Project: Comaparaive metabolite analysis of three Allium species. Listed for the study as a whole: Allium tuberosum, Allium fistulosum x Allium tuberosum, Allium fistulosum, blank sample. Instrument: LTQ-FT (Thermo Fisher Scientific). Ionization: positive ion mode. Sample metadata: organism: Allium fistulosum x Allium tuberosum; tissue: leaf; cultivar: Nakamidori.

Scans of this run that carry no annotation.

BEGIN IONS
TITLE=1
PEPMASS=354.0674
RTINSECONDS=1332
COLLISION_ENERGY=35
192.214 1
196.923 1
210.198 3
223.160 3
225.040 3
249.114 1
254.268 1
255.245 1
265.028 1
267.099 13
279.084 3
285.777 2
294.083 17
298.250 11
300.820 2
308.020 5
309.046 3
310.144 6
311.982 1
313.067 1
318.893 3
321.900 1
323.167 8
323.954 1
326.147 4
335.061 2
336.241 12
336.938 15
338.049 100
338.958 9
339.958 3
345.693 1
END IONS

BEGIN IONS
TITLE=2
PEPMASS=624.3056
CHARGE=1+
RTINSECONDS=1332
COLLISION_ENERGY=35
231.096 4
259.113 13
266.169 1
282.204 3
294.213 6
295.278 3
300.204 2
312.128 9
321.127 2
330.136 100
411.163 1
412.203 1
440.098 15
580.364 1
605.523 1
606.306 4
607.268 2
END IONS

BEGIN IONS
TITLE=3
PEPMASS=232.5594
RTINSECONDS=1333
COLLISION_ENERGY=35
121.156 6
133.976 5
145.135 11
147.173 9
158.128 5
158.978 6
164.072 5
164.960 5
169.839 17
172.097 9
173.220 61
174.168 11
176.053 6
177.090 12
186.049 18
187.129 42
188.118 28
189.106 26
190.842 78
191.910 96
193.799 6
196.192 6
200.120 9
200.999 5
202.091 10
204.122 47
205.189 39
211.268 51
212.102 5
214.006 100
215.115 67
216.060 16
217.021 18
218.081 21
219.157 6
223.163 50
END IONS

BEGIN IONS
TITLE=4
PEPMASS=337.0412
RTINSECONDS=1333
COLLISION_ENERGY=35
104.980 1
117.100 7
123.102 8
153.105 4
154.972 4
166.140 2
169.128 3
183.091 7
197.094 100
201.078 4
208.017 9
213.000 9
215.144 43
217.109 2
227.125 4
237.164 1
245.031 4
253.042 4
257.167 2
263.059 20
273.093 3
277.133 8
278.913 2
283.156 5
285.252 2
287.072 4
291.108 3
292.969 3
295.903 2
301.041 27
308.974 1
319.054 62
320.950 36
322.027 7
323.005 2
328.212 3
END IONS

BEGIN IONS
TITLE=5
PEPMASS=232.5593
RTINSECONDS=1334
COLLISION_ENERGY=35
81.108 4
98.086 4
126.925 6
128.113 18
137.076 5
151.101 8
159.942 4
166.934 5
168.877 5
170.066 13
173.171 64
176.043 7
176.968 11
187.092 22
188.030 22
189.061 36
190.224 15
191.094 68
191.991 100
196.213 5
198.038 6
201.168 8
201.928 8
203.051 7
204.173 30
205.128 34
209.086 17
209.772 6
214.115 78
215.106 43
216.148 10
216.989 6
218.006 27
218.846 5
223.132 31
226.885 4
END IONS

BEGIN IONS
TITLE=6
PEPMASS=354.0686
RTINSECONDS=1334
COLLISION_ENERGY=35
266.925 50
284.777 2
294.055 30
294.925 2
297.971 32
299.090 3
307.180 1
308.112 2
310.029 5
311.037 2
312.100 2
313.260 2
317.175 3
320.880 1
321.976 5
324.994 2
326.043 10
326.891 2
333.113 1
335.031 4
335.978 3
337.063 5
337.927 100
339.035 22
340.153 4
END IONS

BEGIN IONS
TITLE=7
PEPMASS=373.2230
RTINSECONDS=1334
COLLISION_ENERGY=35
119.159 13
133.091 13
164.174 1
193.055 29
205.074 2
211.079 100
219.966 2
239.057 4
241.116 2
267.284 3
269.093 2
283.060 6
289.350 2
291.036 1
295.740 1
297.349 2
301.258 1
306.121 3
309.184 3
313.039 1
318.965 1
326.949 7
327.935 3
331.345 2
341.187 6
343.791 2
344.965 2
345.808 2
352.924 2
354.174 2
355.130 31
356.427 4
357.109 18
358.233 3
361.284 2
363.912 7
END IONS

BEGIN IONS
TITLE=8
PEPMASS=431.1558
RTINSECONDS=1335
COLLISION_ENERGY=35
177.062 12
208.104 7
235.032 16
254.109 8
254.732 9
268.902 16
292.068 20
305.019 7
319.213 10
341.192 100
342.116 39
343.062 18
345.119 29
346.988 15
349.656 18
354.346 28
356.369 7
357.153 8
360.740 16
362.717 16
368.380 11
369.234 20
377.744 11
387.185 54
392.769 10
399.021 88
400.101 20
403.101 15
404.267 20
406.259 25
407.842 22
412.390 27
413.172 77
414.183 27
416.444 39
422.384 20
END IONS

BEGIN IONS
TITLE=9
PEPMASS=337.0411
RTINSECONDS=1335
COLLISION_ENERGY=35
117.061 1
123.033 4
153.125 2
166.037 2
171.125 1
182.986 4
197.148 39
208.134 5
213.119 4
214.266 5
215.080 22
216.965 1
226.965 2
239.160 2
244.977 1
247.092 2
253.156 3
257.081 1
262.964 11
264.940 1
277.271 2
282.972 3
285.112 1
291.038 1
292.934 4
294.903 2
295.961 1
301.084 12
305.046 2
306.276 1
309.145 3
318.920 32
320.977 100
322.022 18
323.010 4
328.379 1
END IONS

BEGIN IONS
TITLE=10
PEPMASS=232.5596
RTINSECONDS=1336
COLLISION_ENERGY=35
84.049 10
111.017 4
111.999 3
128.131 12
139.154 5
142.065 10
151.130 6
156.082 3
166.174 6
170.091 6
170.921 4
172.135 17
173.199 50
174.106 12
177.037 9
180.076 3
186.025 29
187.086 32
188.073 33
188.929 20
190.158 19
191.002 45
191.967 100
194.945 4
198.030 6
200.077 7
204.085 28
204.971 40
208.997 10
209.822 10
214.064 96
215.134 33
216.053 6
217.020 15
217.950 14
223.194 34
END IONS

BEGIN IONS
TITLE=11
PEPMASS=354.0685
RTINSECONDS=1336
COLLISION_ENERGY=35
222.091 2
223.064 1
227.757 2
267.064 54
267.787 2
278.095 1
279.907 1
281.727 2
294.036 34
297.926 35
307.092 2
308.227 2
310.132 8
316.730 2
317.347 1
320.746 3
322.030 3
323.021 3
324.081 4
324.993 5
325.967 11
327.209 3
335.050 3
336.278 13
337.980 100
338.942 31
340.046 8
342.297 1
344.027 2
352.011 3
END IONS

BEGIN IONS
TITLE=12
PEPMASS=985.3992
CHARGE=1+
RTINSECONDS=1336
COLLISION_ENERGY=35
325.079 6
419.850 8
463.952 3
495.944 8
538.204 4
562.082 11
593.481 4
603.370 4
611.124 4
629.028 20
629.710 5
633.134 9
648.860 6
651.543 4
661.166 72
698.207 24
702.315 5
749.426 4
755.322 5
759.030 13
763.423 4
783.825 4
787.296 7
795.110 13
805.266 20
823.235 100
904.576 7
917.456 4
922.851 3
939.149 5
940.906 5
949.219 8
956.915 24
959.289 6
966.924 27
967.667 4
END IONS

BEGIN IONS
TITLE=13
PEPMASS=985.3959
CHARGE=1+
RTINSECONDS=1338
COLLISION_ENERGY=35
377.058 14
420.262 9
464.426 5
490.211 7
508.355 16
536.462 20
571.913 12
578.965 7
583.402 5
629.197 20
633.526 10
643.097 23
661.204 100
698.362 43
749.401 5
777.233 12
791.160 12
792.188 6
795.151 14
805.288 28
820.054 5
822.518 33
823.343 74
841.783 6
908.268 10
914.505 5
925.290 8
937.211 26
949.394 13
952.341 5
953.359 7
956.576 21
960.008 10
967.299 21
968.428 7
969.921 18
END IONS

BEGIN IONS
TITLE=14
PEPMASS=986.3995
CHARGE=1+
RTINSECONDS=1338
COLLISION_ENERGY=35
476.340 16
508.799 7
522.630 14
568.365 7
593.571 7
595.036 15
626.353 9
629.160 18
630.314 22
634.012 14
643.281 12
648.479 11
661.336 62
662.291 71
698.238 14
699.080 6
728.540 8
792.042 7
796.187 15
797.638 7
806.172 12
823.010 40
824.164 100
861.049 7
864.037 8
914.624 8
926.595 13
931.620 19
942.773 21
953.129 26
954.141 16
957.375 9
960.697 8
963.335 24
968.312 18
973.744 19
END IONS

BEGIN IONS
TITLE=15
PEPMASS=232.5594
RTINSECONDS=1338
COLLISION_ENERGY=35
85.025 8
121.132 7
126.955 10
147.888 5
149.188 8
164.090 5
166.181 6
168.069 7
169.956 17
172.187 7
174.006 11
176.194 8
177.063 7
180.124 17
186.148 51
187.124 23
188.034 39
189.118 23
190.986 100
191.907 84
196.231 15
197.218 6
198.127 13
199.092 5
203.246 12
205.076 24
209.039 5
209.919 15
214.126 98
215.136 38
216.137 16
217.081 12
218.114 22
220.164 23
223.039 42
223.806 9
END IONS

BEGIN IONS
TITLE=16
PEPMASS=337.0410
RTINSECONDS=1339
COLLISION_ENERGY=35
197.136 2
214.994 1
231.123 1
277.084 1
278.944 1
292.935 4
309.341 3
318.246 4
319.175 4
320.991 100
322.032 17
322.970 5
323.842 1
327.655 1
334.003 1
END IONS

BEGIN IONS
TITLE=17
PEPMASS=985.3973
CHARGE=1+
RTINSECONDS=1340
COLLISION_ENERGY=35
357.070 4
369.053 4
383.207 6
432.086 4
434.222 5
474.167 6
492.288 7
496.195 9
508.293 12
536.231 6
540.225 5
596.552 6
611.397 9
615.266 6
629.028 11
643.090 7
648.950 7
652.369 5
661.180 100
667.816 5
670.526 4
679.331 5
698.265 19
720.381 4
787.333 8
791.145 16
795.297 4
805.209 13
822.680 23
823.318 68
836.778 8
860.134 8
888.316 5
950.302 6
953.393 11
967.279 35
END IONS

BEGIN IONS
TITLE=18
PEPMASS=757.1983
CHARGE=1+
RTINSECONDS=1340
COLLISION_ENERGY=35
270.018 6
287.052 100
291.234 9
309.099 45
328.407 4
329.135 6
431.106 4
432.178 3
449.055 81
475.183 7
508.306 8
525.193 5
531.082 6
537.195 3
554.925 4
558.529 7
575.494 7
576.292 5
583.859 5
585.317 5
594.514 25
595.319 16
642.283 6
667.414 7
673.617 5
708.997 5
712.100 7
713.128 5
716.585 5
717.469 10
735.425 10
736.992 4
738.229 16
739.206 23
742.688 12
744.064 9
END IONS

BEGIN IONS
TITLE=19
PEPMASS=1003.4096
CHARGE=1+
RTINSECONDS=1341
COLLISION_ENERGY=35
558.269 9
593.251 12
643.320 8
660.928 11
679.231 24
738.314 7
740.118 9
754.118 8
766.978 7
795.346 14
805.399 32
816.309 7
823.188 43
827.354 8
840.008 20
841.026 20
845.498 8
860.046 13
870.076 7
878.458 8
904.109 15
914.564 10
916.407 11
921.968 7
927.199 8
933.211 19
938.062 7
945.326 9
959.044 11
967.138 100
968.181 17
970.531 9
971.396 29
980.057 12
984.228 17
985.297 75
END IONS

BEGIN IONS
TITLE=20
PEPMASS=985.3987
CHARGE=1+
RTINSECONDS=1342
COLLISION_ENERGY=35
292.076 4
490.324 5
495.779 7
508.059 11
524.150 10
537.830 5
567.316 6
601.236 8
611.170 5
620.055 4
629.275 26
643.253 9
652.160 5
661.104 100
698.086 21
716.276 6
741.337 7
763.516 5
773.101 6
791.368 15
795.325 7
801.377 6
805.464 15
823.038 56
840.582 31
884.540 8
895.199 6
911.322 7
919.065 10
949.373 7
951.695 10
953.409 10
954.804 7
956.473 12
966.672 13
967.348 4
END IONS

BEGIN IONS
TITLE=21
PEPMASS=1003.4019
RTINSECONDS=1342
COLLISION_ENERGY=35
389.217 32
512.188 26
529.297 24
611.684 21
643.236 35
647.133 53
655.055 35
660.796 34
661.483 56
664.763 26
667.281 20
678.586 40
679.464 22
698.365 22
703.077 23
705.615 29
758.630 20
767.382 24
804.737 19
805.364 45
818.342 23
823.194 100
837.904 22
841.256 87
853.399 79
858.921 29
881.338 45
922.389 29
923.035 68
924.823 29
959.268 18
967.203 37
980.156 64
984.808 35
985.518 84
989.047 58
END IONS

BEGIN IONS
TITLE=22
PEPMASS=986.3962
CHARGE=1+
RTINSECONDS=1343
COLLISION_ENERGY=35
416.820 8
422.216 7
442.902 9
495.389 8
496.907 12
507.963 9
583.944 7
626.816 7
628.904 7
630.303 7
658.312 7
661.151 50
662.209 31
692.462 6
699.649 8
708.894 9
773.066 11
784.441 7
796.277 11
806.092 14
810.456 11
816.331 12
823.216 19
824.206 100
832.189 6
889.176 9
924.871 16
926.514 7
950.875 21
953.104 7
954.385 12
956.837 13
959.961 31
967.481 12
968.491 23
972.979 21
END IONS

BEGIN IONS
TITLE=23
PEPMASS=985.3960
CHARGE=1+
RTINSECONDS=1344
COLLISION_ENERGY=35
369.232 6
433.061 7
508.151 17
629.009 15
633.080 12
641.441 6
642.735 6
644.392 6
656.958 13
661.159 100
664.992 12
693.477 8
726.966 9
732.228 7
741.287 6
773.003 7
791.183 10
801.260 8
805.320 32
821.063 8
822.810 76
823.410 31
832.401 13
840.581 9
848.352 9
853.898 6
886.959 5
890.613 7
897.387 25
925.752 6
949.218 13
953.049 30
956.952 29
960.212 23
966.444 15
967.402 26
END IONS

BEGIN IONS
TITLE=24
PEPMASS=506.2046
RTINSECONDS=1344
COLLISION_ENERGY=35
145.022 7
177.080 100
239.228 2
240.169 1
257.139 30
258.210 18
321.067 5
339.255 5
344.105 83
415.072 3
416.979 3
418.152 3
460.122 1
462.083 3
473.979 1
487.153 2
488.138 3
END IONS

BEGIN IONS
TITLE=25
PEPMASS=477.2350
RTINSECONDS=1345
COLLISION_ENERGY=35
137.178 1
211.152 24
229.202 100
297.185 1
313.214 1
315.270 3
333.403 1
349.010 1
356.195 6
372.894 2
386.752 1
391.129 1
395.744 3
398.670 2
404.993 1
414.103 3
415.096 1
431.044 7
433.150 2
435.792 2
441.012 3
445.202 1
453.382 4
458.553 2
459.155 14
460.720 2
467.668 2
END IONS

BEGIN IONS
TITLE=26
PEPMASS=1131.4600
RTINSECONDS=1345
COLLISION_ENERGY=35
460.170 21
491.857 13
524.146 9
588.235 3
602.054 11
613.051 8
645.235 28
754.973 4
775.394 12
807.271 13
816.115 11
937.542 19
951.395 19
958.307 26
969.544 36
975.931 16
1009.642 31
1027.904 6
1080.513 22
1087.740 36
1095.336 9
1099.360 100
1113.419 16
1115.633 38
END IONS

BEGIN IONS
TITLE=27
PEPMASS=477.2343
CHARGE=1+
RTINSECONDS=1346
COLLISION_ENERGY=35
151.035 2
169.087 1
175.215 2
190.958 2
193.040 3
211.155 33
229.152 100
305.287 2
314.212 1
315.210 3
345.030 1
356.068 19
363.064 1
371.323 1
387.305 1
391.131 3
395.655 2
396.274 3
414.041 2
415.132 1
417.006 1
423.301 1
431.013 4
433.018 1
440.944 5
445.330 1
457.232 2
458.656 9
459.286 10
460.271 2
461.122 2
468.359 3
END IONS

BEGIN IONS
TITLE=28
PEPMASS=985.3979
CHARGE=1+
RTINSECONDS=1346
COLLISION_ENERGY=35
342.402 10
466.875 11
490.226 7
508.207 10
524.170 7
536.267 14
611.345 6
629.293 14
632.917 17
661.236 100
670.091 9
677.308 6
729.397 6
741.467 5
773.178 6
779.018 7
787.209 7
788.590 10
791.071 10
805.451 22
822.665 17
823.284 81
840.677 20
879.054 6
905.905 6
909.051 12
920.569 6
923.311 11
929.324 23
945.622 34
951.855 15
953.349 9
955.621 5
959.073 40
967.370 19
971.237 13
END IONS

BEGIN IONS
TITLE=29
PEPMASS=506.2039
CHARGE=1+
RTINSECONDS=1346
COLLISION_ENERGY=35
145.098 6
177.069 100
195.169 2
257.269 8
258.210 11
321.212 6
339.063 5
344.160 78
415.058 3
416.014 1
416.997 5
417.940 1
424.886 2
460.170 3
462.194 4
473.915 1
488.138 3
END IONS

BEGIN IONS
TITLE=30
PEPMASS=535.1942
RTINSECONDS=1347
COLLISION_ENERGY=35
187.148 4
213.219 6
287.130 5
353.097 5
353.795 4
371.854 8
373.264 32
381.139 3
401.267 6
418.951 4
433.275 9
436.075 8
443.045 7
445.082 8
447.130 4
448.324 6
453.484 6
455.540 6
462.227 9
473.315 9
488.511 7
489.170 7
490.585 15
491.263 26
500.100 6
501.978 20
503.014 21
504.013 9
505.315 13
507.176 6
508.178 7
516.454 47
517.206 100
518.433 17
519.083 30
520.230 5
END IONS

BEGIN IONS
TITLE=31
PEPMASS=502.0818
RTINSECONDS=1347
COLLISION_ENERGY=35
372.887 2
413.032 100
414.084 2
443.979 2
484.013 1
END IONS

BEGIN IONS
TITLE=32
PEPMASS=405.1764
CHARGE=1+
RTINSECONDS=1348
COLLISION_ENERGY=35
225.160 5
243.138 100
END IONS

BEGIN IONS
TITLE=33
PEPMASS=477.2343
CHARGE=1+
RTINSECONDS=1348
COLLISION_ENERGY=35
155.014 5
163.124 1
165.156 2
169.146 1
183.180 3
193.125 1
211.239 31
217.950 3
229.132 100
231.086 2
255.142 1
262.229 2
305.237 6
314.309 4
315.230 4
333.391 1
345.115 3
356.058 44
389.008 1
391.141 4
394.950 3
396.260 2
397.018 3
405.149 2
414.997 2
423.117 3
431.079 5
433.176 2
434.662 2
440.884 13
445.145 2
449.918 1
453.766 3
456.987 1
458.292 4
459.189 20
END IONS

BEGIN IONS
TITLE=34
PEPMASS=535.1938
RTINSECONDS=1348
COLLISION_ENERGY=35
221.255 7
354.261 8
355.251 9
359.245 6
362.946 6
368.212 7
368.912 5
373.188 12
378.201 5
391.079 6
401.451 6
404.850 7
431.321 5
436.290 9
441.804 7
442.963 17
445.273 6
448.949 24
450.700 6
462.190 9
488.080 15
489.238 7
490.500 12
491.127 32
502.056 7
503.081 15
504.121 5
509.867 6
515.174 5
516.419 35
517.113 100
518.101 10
519.033 28
520.106 5
520.728 5
525.863 12
END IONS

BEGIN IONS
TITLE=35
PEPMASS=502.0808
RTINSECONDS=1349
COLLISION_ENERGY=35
372.917 2
413.013 100
414.034 3
444.006 3
484.184 1
END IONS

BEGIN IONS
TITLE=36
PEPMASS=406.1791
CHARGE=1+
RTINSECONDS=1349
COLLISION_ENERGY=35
213.203 1
219.935 1
222.207 2
225.231 2
226.031 2
243.103 39
244.228 100
264.819 1
282.344 1
303.983 1
318.694 4
328.652 2
345.219 2
348.268 8
349.780 3
351.263 2
354.436 5
365.030 5
371.422 4
374.199 1
377.811 4
385.795 5
387.305 5
388.122 3
389.348 3
389.965 2
390.992 2
392.266 2
396.178 1
396.956 7
400.990 3
END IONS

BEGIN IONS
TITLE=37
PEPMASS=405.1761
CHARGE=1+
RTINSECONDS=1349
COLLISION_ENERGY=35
225.108 5
243.130 100
END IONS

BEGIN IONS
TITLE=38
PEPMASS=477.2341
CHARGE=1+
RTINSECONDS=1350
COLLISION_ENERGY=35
165.132 2
169.162 2
191.143 1
211.161 29
218.191 4
227.276 2
229.134 100
297.026 1
300.883 1
305.222 7
310.347 3
315.120 2
328.821 2
330.088 1
340.892 1
347.741 2
356.144 50
362.348 1
386.881 1
388.435 3
391.033 2
392.810 2
414.233 2
415.154 2
423.302 2
431.133 3
431.768 2
433.136 3
435.967 2
441.149 4
444.425 1
445.190 1
456.902 2
458.939 17
459.718 5
461.934 4
END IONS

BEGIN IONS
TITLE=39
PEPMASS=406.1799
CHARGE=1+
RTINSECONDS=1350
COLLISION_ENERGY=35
137.042 1
162.900 3
180.157 1
226.096 4
243.201 55
244.152 100
262.282 1
281.956 1
330.765 2
332.259 5
337.093 3
344.232 3
346.298 3
351.043 1
362.315 3
363.012 1
364.450 2
369.761 1
371.215 2
374.310 3
378.143 2
379.650 3
388.047 7
388.893 2
391.301 3
392.408 1
END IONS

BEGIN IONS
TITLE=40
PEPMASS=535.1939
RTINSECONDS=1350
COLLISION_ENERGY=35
251.211 7
252.893 5
276.977 6
283.117 7
341.003 6
342.377 8
354.887 23
371.989 12
373.014 34
393.482 6
408.726 6
434.262 5
439.402 5
443.044 19
444.746 8
449.098 9
450.277 6
453.454 7
458.148 5
459.993 5
474.851 8
486.911 5
487.976 8
489.333 22
490.406 6
491.194 21
499.320 7
502.063 8
503.072 13
504.117 21
515.920 10
517.000 100
518.123 14
518.917 19
521.230 5
526.308 5
END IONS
